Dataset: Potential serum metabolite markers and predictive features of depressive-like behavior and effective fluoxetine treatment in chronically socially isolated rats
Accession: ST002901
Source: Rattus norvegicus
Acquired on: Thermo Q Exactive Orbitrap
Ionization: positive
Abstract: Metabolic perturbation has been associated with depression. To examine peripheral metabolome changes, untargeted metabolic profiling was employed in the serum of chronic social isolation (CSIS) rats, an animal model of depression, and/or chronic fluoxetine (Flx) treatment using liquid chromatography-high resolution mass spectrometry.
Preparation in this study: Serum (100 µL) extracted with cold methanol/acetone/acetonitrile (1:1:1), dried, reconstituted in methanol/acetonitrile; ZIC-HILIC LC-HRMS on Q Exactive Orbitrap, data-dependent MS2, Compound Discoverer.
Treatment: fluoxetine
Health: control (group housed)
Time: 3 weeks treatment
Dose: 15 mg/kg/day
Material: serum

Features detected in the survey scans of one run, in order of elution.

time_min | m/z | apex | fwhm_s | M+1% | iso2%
8.35 | 770.5644 | 5.2e5 | 13 | - | -
8.41 | 246.1230 | 1.4e6 | 13 | - | -
8.41 | 84.5079 | 1.0e6 | 10 | - | -
8.41 | 863.6789 | 5.4e5 | 10 | - | -
8.41 | 162.0578 | 3.6e5 | 17 | - | -
8.41 | 184.0726 | 3.4e5 | 20 | - | -
8.41 | 776.6100 | 1.9e5 | 20 | - | -
8.41 | 184.0645 | 1.9e5 | 20 | - | -
8.46 | 124.0850 | 1.7e6 | 10 | - | -
8.46 | 190.0858 | 1.6e6 | 10 | - | -
8.46 | 546.2812 | 1.5e6 | 20 | 29 | -
8.46 | 167.0832 | 1.2e6 | 10 | - | -
8.46 | 744.5876 | 7.1e5 | 13 | - | -
8.46 | 718.5719 | 4.5e5 | 13 | - | -
8.52 | 104.1116 | 1.3e6 | 19 | - | -
8.52 | 842.5878 | 1.3e6 | 16 | 52 | -
8.52 | 522.2812 | 9.3e5 | 13 | - | -
8.52 | 838.5564 | 8.4e5 | 16 | - | -
8.52 | 104.1014 | 7.0e5 | 16 | - | -
8.52 | 772.5462 | 6.8e5 | 16 | - | -
8.57 | 144.1016 | 1.4e6 | 10 | - | -
8.57 | 856.5662 | 1.2e6 | 13 | 49 | -
8.57 | 84.0572 | 1.2e6 | 30 | - | -
8.57 | 205.1202 | 9.0e5 | 10 | - | -
8.57 | 840.5711 | 8.9e5 | 16 | - | -
8.57 | 790.5559 | 8.2e5 | 13 | - | -
8.57 | 143.1176 | 6.0e5 | 20 | - | -
8.57 | 796.5437 | 5.3e5 | 20 | - | -
8.57 | 790.6288 | 4.8e5 | 23 | 46 | -
8.57 | 176.1277 | 3.0e5 | 10 | - | -
8.57 | 883.5842 | 1.6e5 | 13 | - | -
8.57 | 131.5333 | 9.7e4 | 30 | - | -
8.62 | 204.1186 | 1.3e6 | 16 | - | -
8.62 | 148.1328 | 1.0e6 | 13 | - | -
8.62 | 120.0442 | 1.0e6 | 13 | - | -
8.62 | 854.5513 | 7.2e5 | 16 | 56 | -
8.62 | 91.1066 | 3.8e5 | 20 | - | -
8.62 | 75.0309 | 3.7e5 | 10 | - | -
8.62 | 872.5600 | 3.2e5 | 13 | - | -
8.62 | 870.5447 | 2.4e5 | 16 | - | -
